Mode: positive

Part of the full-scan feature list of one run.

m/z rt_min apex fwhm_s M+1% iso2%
146.163 0.70 3.3e2 5 - -
223.984 0.72 6.2e2 4 - -
200.965 0.72 4.8e2 3 - -
640.877 0.72 4.3e2 3 65 62
182.960 0.72 4.2e2 4 - -
442.871 0.72 4.0e2 4 - -
556.851 0.72 3.4e2 4 54 57
638.874 0.72 3.4e2 3 - -
656.850 0.72 3.4e2 4 54 48
112.006 0.72 3.2e2 5 10 -
125.985 0.72 3.1e2 5 - -
654.853 0.72 3.0e2 3 - -
639.878 0.72 2.9e2 4 - -
312.916 0.72 2.8e2 4 36 39
225.985 0.72 2.6e2 4 - -
655.854 0.72 2.6e2 3 - -
398.899 0.72 2.5e2 4 - -
670.833 0.72 2.5e2 4 68 85
540.874 0.72 2.5e2 3 - -
382.922 0.72 2.4e2 4 - -
224.988 0.72 2.4e2 4 - -
428.891 0.72 2.2e2 3 - -
542.871 0.72 2.0e2 3 - -
128.019 0.72 2.0e2 5 - -
239.965 0.72 1.8e2 4 - -
198.935 0.73 6.8e2 4 22 -
426.893 0.73 3.6e2 4 - -
111.009 0.73 3.4e2 5 - -
214.915 0.73 2.9e2 3 - -
384.920 0.73 2.2e2 4 - -
328.893 0.73 2.0e2 4 - -
427.894 0.73 2.0e2 4 - -
114.987 0.73 1.9e2 5 - -
400.899 0.73 1.9e2 4 - -
151.034 0.73 1.8e2 5 - -
109.999 0.74 8.1e2 5 - -
131.126 0.74 3.9e2 6 12 -
320.859 0.77 1.0e3 2 - -
716.603 0.79 7.3e2 2 - -
632.643 0.79 7.1e2 2 - -
380.759 0.79 6.1e2 2 - -
548.684 0.79 4.1e2 2 - -
802.563 0.79 4.1e2 2 - -
296.802 0.79 3.5e2 2 - -
1054.452 0.79 2.8e2 2 - -
382.761 0.79 2.7e2 2 - -
290.841 0.79 3.4e3 4 5 37
542.721 0.79 1.7e3 3 - -
458.761 0.79 1.4e3 3 - -
122.921 0.79 1.1e3 4 - -
544.721 0.79 9.5e2 2 - -
208.883 0.79 7.1e2 3 - -
460.762 0.79 6.6e2 3 - -
626.684 0.79 3.7e2 2 - -
794.604 0.79 3.3e2 2 - -
878.569 0.79 3.0e2 3 - -
374.804 0.79 3.0e2 3 - -
796.603 0.79 2.8e2 2 - -
880.563 0.79 2.7e2 2 - -
712.642 0.79 2.7e2 2 - -
124.922 0.79 2.5e2 3 - -
1048.474 0.79 2.0e2 2 - -
251.026 0.81 8.9e2 2 - -
181.958 0.81 8.5e2 2 - -
112.894 0.81 5.7e2 2 - -
114.893 0.81 2.8e2 2 - -
210.970 0.81 2.0e2 2 - -
208.969 0.82 1.1e3 3 - -
224.984 0.82 3.3e2 2 - -
213.072 0.82 3.2e2 3 - -
185.029 0.83 1.5e3 2 - -
175.114 0.84 7.6e2 3 - -
139.913 0.84 2.7e2 2 - -
147.072 0.85 5.4e2 4 - -
258.106 0.85 2.5e2 4 - -
104.099 0.85 6.3e2 4 - -
130.044 0.86 6.2e2 5 - -
148.057 0.86 4.2e2 3 - -
219.022 0.87 4.2e2 5 - -
455.107 0.89 7.3e2 3 21 -
263.012 0.91 3.9e2 9 - -
516.998 0.91 1.9e2 3 - -
458.178 0.92 9.6e2 2 21 -
117.071 0.92 2.8e2 2 - -
382.075 0.93 7.2e2 5 - -
723.187 0.93 6.7e2 3 26 19
325.106 0.93 5.5e2 3 - -
383.075 0.93 5.4e2 4 15 -
490.172 0.93 3.3e2 3 24 -
620.228 0.93 3.1e2 2 - -
127.038 0.93 2.5e2 3 - -
343.118 0.93 2.5e2 2 - -
148.060 0.93 2.4e2 3 - -
586.199 0.93 2.1e2 2 - -
145.049 0.93 1.9e2 3 - -
360.143 0.93 1.8e2 3 - -
543.123 0.94 1.1e3 4 20 14
244.086 0.94 8.6e2 3 - -
664.110 0.94 3.2e2 3 24 -
358.094 0.94 3.0e2 2 - -
396.046 0.94 2.6e2 3 - -
482.099 0.94 2.3e2 3 - -
309.088 1.18 1.8e2 10 - -
118.084 1.30 2.2e2 3 8 -
130.082 1.31 3.6e2 2 - -
309.090 1.46 6.3e2 8 - -
308.071 1.48 2.1e3 6 - -
310.085 1.48 3.6e2 8 - -
179.045 1.49 4.3e2 8 9 -
482.100 1.52 2.5e2 7 24 14
332.125 1.84 8.0e2 3 - -
613.154 1.89 2.1e2 2 24 -
307.075 1.89 3.5e2 5 28 -
182.078 1.90 2.3e2 3 15 -
132.099 1.98 2.8e2 3 8 -
121.061 2.01 3.6e2 4 - -
132.099 2.06 3.5e2 3 10 -
538.118 2.31 5.0e2 3 25 18
226.065 2.41 5.3e2 3 - -
210.072 2.43 3.0e2 2 16 -
310.073 2.55 3.3e2 3 - -
166.081 2.57 5.7e2 2 - -
120.077 2.57 4.6e2 3 - -
384.110 2.65 2.2e2 3 - -
178.087 2.68 2.6e2 3 - -
161.061 2.68 1.9e2 3 - -
238.090 2.84 2.0e2 4 - -
192.139 2.90 2.3e2 3 - -
342.094 3.06 1.9e3 4 - -
536.119 3.06 1.8e3 4 25 21
763.149 3.06 1.6e3 3 32 28
180.045 3.06 1.4e3 3 - -
324.086 3.06 9.8e2 4 19 13
374.069 3.06 8.1e2 3 - -
616.077 3.06 7.0e2 3 23 26
343.102 3.06 3.9e2 4 - -
344.098 3.06 2.8e2 5 - -
1037.131 3.06 2.8e2 3 35 40
181.053 3.06 2.0e2 4 - -
132.044 3.07 6.7e2 4 8 8
162.037 3.07 5.6e2 4 15 14
114.035 3.07 2.8e2 4 9 -
843.107 3.07 2.2e2 3 39 42
475.973 3.09 2.6e2 6 - -
395.009 3.09 3.0e2 6 - -
446.012 3.09 2.2e2 6 23 -
250.144 3.15 2.5e2 3 - -
205.095 3.24 2.1e2 2 18 -
188.068 3.25 3.9e2 3 18 -
548.030 3.34 2.2e2 3 24 20
467.064 3.34 1.9e2 2 - -
414.150 3.35 2.1e3 3 - -
415.160 3.35 5.1e2 3 - -
253.110 3.35 3.3e2 3 - -
416.156 3.35 3.3e2 3 21 -
907.264 3.35 3.2e2 2 - -
381.134 3.35 2.6e2 2 - -
862.214 3.36 9.2e2 3 39 28
369.104 3.36 9.0e2 3 20 8
202.121 3.36 6.2e2 3 19 7
817.159 3.36 3.5e2 3 39 -
498.162 3.36 2.7e2 3 30 -
254.101 3.36 2.4e2 5 - -
494.111 3.36 2.1e2 3 - -
207.052 3.37 1.2e3 3 - -
130.062 3.37 4.0e2 4 15 -
208.060 3.37 2.4e2 3 - -
502.980 3.37 2.2e2 4 25 -
249.082 3.50 2.0e2 4 - -
741.215 3.74 1.6e3 3 37 11
595.158 3.74 4.4e2 3 - -
433.106 3.74 3.1e2 3 23 -
773.205 3.74 2.0e2 3 37 -
194.065 3.75 3.6e2 3 13 11
595.153 3.75 3.4e2 5 - -
356.115 3.75 2.6e2 3 - -
364.117 3.75 2.2e2 3 - -
440.035 3.83 3.1e2 4 - -
441.042 3.83 2.5e2 3 22 -
635.148 3.83 2.3e2 3 36 -
665.107 3.83 1.9e2 2 - -
225.071 3.84 9.3e2 3 - -
208.068 3.84 2.8e2 3 - -
386.116 3.84 2.4e2 4 - -
664.098 3.84 2.2e2 3 - -
404.147 3.84 1.9e2 3 - -
795.222 3.84 1.8e2 4 37 -
411.086 3.84 1.8e2 4 - -
399.114 3.88 7.0e2 3 - -
237.064 3.88 6.3e2 3 16 10
160.074 3.88 3.9e2 4 12 -
207.061 3.97 4.7e2 3 - -
404.148 3.97 3.4e2 3 - -
757.211 3.98 3.0e3 3 32 -
225.072 3.98 2.9e2 3 - -
207.135 4.02 2.1e2 3 17 -
1343.345 4.16 4.8e2 4 77 30
595.156 4.26 1.1e3 3 30 8
433.104 4.26 1.8e2 4 - -
160.074 4.47 3.4e2 4 18 -
237.066 4.47 3.3e2 3 15 -
399.117 4.47 2.5e2 4 - -
207.136 4.56 1.9e2 3 - -
579.162 4.60 2.1e3 4 32 9
433.103 4.60 1.2e3 4 25 -
441.129 4.79 2.8e2 5 26 -
436.174 4.79 2.5e2 3 22 -
340.072 4.89 7.5e2 5 - -
1045.195 4.89 4.3e2 4 52 20
225.073 4.89 2.4e2 4 - -
207.048 4.90 1.6e3 3 - -
1075.155 4.90 8.2e2 4 51 28
735.078 4.90 6.3e2 4 - -
208.070 4.90 5.7e2 3 - -
1415.234 4.90 4.3e2 3 - -
341.078 4.90 4.0e2 4 23 -
698.185 4.90 3.9e2 4 40 -
207.412 4.90 3.2e2 3 - -
1074.150 4.90 3.0e2 4 - -
175.037 4.90 2.9e2 5 14 -
323.070 4.90 2.6e2 3 25 -
207.478 4.90 2.2e2 3 - -
325.052 4.90 2.1e2 9 - -
647.116 4.90 1.4e3 4 36 11
358.107 4.97 5.4e2 4 20 5
705.118 4.97 2.8e2 5 - -
734.071 4.97 2.6e2 4 - -
395.001 4.97 2.3e2 5 27 28
207.053 4.98 1.3e3 5 - -
435.017 4.99 3.0e2 5 - -
222.095 5.22 4.2e2 5 18 13
384.146 5.22 2.3e2 4 21 18
437.056 5.22 2.0e2 5 29 -
575.168 5.42 1.1e3 5 33 -
465.089 5.42 2.8e2 5 26 -
576.174 5.43 3.5e2 5 - -
369.113 5.73 2.9e2 6 - -
237.114 5.89 2.9e2 7 - -
236.107 5.90 1.4e3 7 - -
398.159 5.90 1.1e3 7 25 14
451.072 5.90 4.8e2 8 - -
875.278 5.90 4.4e2 6 42 33
532.037 5.90 3.1e2 7 - -
238.111 5.90 2.2e2 7 - -
218.101 5.90 2.2e2 6 - -
138.126 5.91 3.0e2 7 18 -
422.120 5.91 2.0e2 7 - -
202.124 5.96 1.8e2 9 14 8
158.960 8.02 2.5e2 357 - -
387.172 8.93 1.4e3 22 31 6
418.217 8.94 2.8e2 31 29 -
404.202 8.94 2.7e2 10 29 -
105.069 8.95 1.8e2 17 - -
270.277 14.90 2.0e2 9 - -
282.276 14.96 5.2e2 12 23 -
620.259 15.14 5.5e2 8 - -
621.265 15.14 1.9e3 8 39 10
111.521 15.17 1.9e2 48 - -
112.015 15.25 5.4e2 57 - -
482.441 15.28 1.8e2 2 - -
184.985 15.30 2.3e2 73 - -
111.015 15.31 9.1e2 105 - -
100.508 15.31 3.0e2 44 - -
593.272 15.38 4.0e2 8 41 13
475.402 15.42 2.0e2 34 - -
139.988 15.44 3.1e2 53 - -
614.502 15.51 1.8e2 4 - -
522.491 15.57 1.9e2 32 - -
522.495 15.58 1.9e2 5 - -
496.472 15.63 1.9e2 16 - -
484.383 15.66 1.8e2 16 - -
548.500 15.67 2.0e2 4 - -
510.491 15.67 1.9e2 21 - -
468.416 15.69 1.8e2 6 - -
524.510 15.69 1.8e2 8 - -
520.476 15.70 1.8e2 48 - -
482.436 15.72 1.9e2 4 - -
528.417 15.74 1.9e2 49 - -
550.522 15.76 2.0e2 25 - -
562.520 15.77 2.1e2 48 - -
508.476 15.78 1.8e2 64 - -
510.488 15.79 2.0e2 12 - -
454.391 15.81 1.8e2 18 - -
548.504 15.83 2.3e2 62 - -
523.481 15.83 1.8e2 22 - -
550.520 15.85 2.4e2 36 - -
522.486 15.85 2.2e2 60 - -
537.495 15.85 1.9e2 11 - -
475.394 15.86 2.2e2 37 - -
534.487 15.86 2.0e2 43 - -
395.218 15.86 2.0e2 8 31 -
468.411 15.87 1.8e2 11 - -
487.385 15.88 1.9e2 36 - -
549.498 15.88 1.8e2 10 - -
536.504 15.89 2.3e2 72 - -
552.535 15.89 2.1e2 14 - -
535.477 15.89 2.0e2 4 - -
570.465 15.89 1.9e2 32 - -
573.476 15.89 1.8e2 5 - -
489.404 15.91 2.1e2 20 - -
576.533 15.91 2.0e2 30 - -
564.535 15.92 2.2e2 49 - -
533.465 15.93 1.8e2 20 - -
572.466 15.94 2.2e2 11 - -
496.454 15.96 1.8e2 5 - -
521.467 15.96 2.0e2 26 - -
517.434 15.96 1.8e2 5 - -
614.493 15.96 1.8e2 7 - -
538.521 15.98 2.2e2 47 - -
549.494 15.98 2.0e2 26 - -
510.483 15.98 1.9e2 7 - -
614.501 15.99 2.4e2 14 - -
579.521 16.00 2.0e2 9 - -
578.551 16.02 2.2e2 15 - -
284.292 16.03 3.4e2 7 - -
529.429 16.04 2.1e2 30 - -
552.535 16.04 2.1e2 20 - -
510.484 16.05 2.0e2 9 47 -
600.510 16.07 1.9e2 10 - -
551.504 16.07 1.9e2 5 - -
533.464 16.07 1.9e2 9 - -
310.303 16.08 1.2e3 7 - -
311.312 16.08 3.8e2 6 - -
532.440 16.08 2.3e2 4 - -
454.387 16.08 1.9e2 11 - -
531.423 16.09 3.7e2 11 - -
561.476 16.09 2.1e2 5 - -
487.387 16.09 1.9e2 42 - -
547.478 16.09 1.8e2 3 - -
519.454 16.12 1.9e2 55 - -
537.498 16.12 1.8e2 7 - -
482.426 16.13 2.2e2 22 - -
484.384 16.14 2.4e2 27 - -
614.502 16.14 2.3e2 12 - -
566.552 16.14 2.1e2 18 - -
587.497 16.14 1.8e2 4 - -
578.545 16.15 2.1e2 10 - -
454.383 16.16 2.1e2 9 - -
535.481 16.16 2.0e2 47 - -
571.475 16.16 1.9e2 40 - -
580.566 16.16 1.9e2 3 - -
590.547 16.17 1.9e2 7 - -
467.417 16.17 1.9e2 20 - -
463.391 16.18 2.1e2 44 - -
592.559 16.18 1.9e2 16 - -
493.437 16.18 1.9e2 45 - -
505.437 16.18 2.0e2 59 - -
589.501 16.18 1.9e2 12 - -
563.495 16.19 2.1e2 7 - -
501.406 16.19 1.8e2 45 - -
479.422 16.20 2.2e2 75 - -
591.518 16.21 1.8e2 2 - -
575.485 16.22 2.1e2 7 - -
600.494 16.22 1.8e2 4 - -
336.321 16.23 4.2e2 5 27 -
440.360 16.23 2.4e2 40 - -
465.404 16.23 2.3e2 56 - -
600.501 16.23 1.9e2 17 - -
482.420 16.24 2.0e2 18 - -
485.383 16.24 1.8e2 29 48 -
435.360 16.24 1.8e2 68 - -
572.460 16.25 2.5e2 23 - -
491.422 16.25 2.3e2 49 - -
461.376 16.25 2.0e2 77 - -
445.332 16.25 1.9e2 29 - -
533.461 16.25 1.9e2 4 - -
537.486 16.26 2.0e2 14 - -
517.437 16.26 1.9e2 27 - -
519.450 16.27 1.9e2 13 - -
581.525 16.28 2.2e2 7 - -
587.490 16.28 1.9e2 20 - -
526.432 16.29 2.0e2 12 - -
465.406 16.29 2.2e2 15 - -
628.193 16.29 2.2e2 4 59 -
573.474 16.30 2.1e2 15 - -
566.544 16.30 2.1e2 5 - -
548.495 16.30 2.0e2 18 - -
543.448 16.30 1.8e2 57 - -
576.528 16.30 1.8e2 5 - -
614.498 16.31 2.2e2 11 - -
578.550 16.31 1.9e2 12 - -
477.406 16.32 2.4e2 61 - -
561.489 16.33 1.8e2 4 - -
606.280 16.35 1.3e3 5 - -
629.271 16.35 2.6e2 4 - -
608.294 16.36 4.3e3 5 25 6
1213.574 16.36 1.1e3 3 75 32
1212.567 16.36 2.9e2 4 - -
623.281 16.36 1.8e2 3 46 -
607.265 16.37 7.4e3 3 - -
655.273 16.37 4.1e2 4 47 20
639.278 16.37 3.6e2 5 49 -
578.541 16.40 1.9e2 5 - -
552.527 16.40 1.8e2 5 - -
926.598 16.41 2.3e2 4 - -
876.659 16.42 2.1e2 7 60 28
454.382 16.42 2.0e2 44 - -
581.521 16.42 2.0e2 4 - -
561.477 16.43 1.9e2 6 - -
468.398 16.44 1.9e2 5 - -
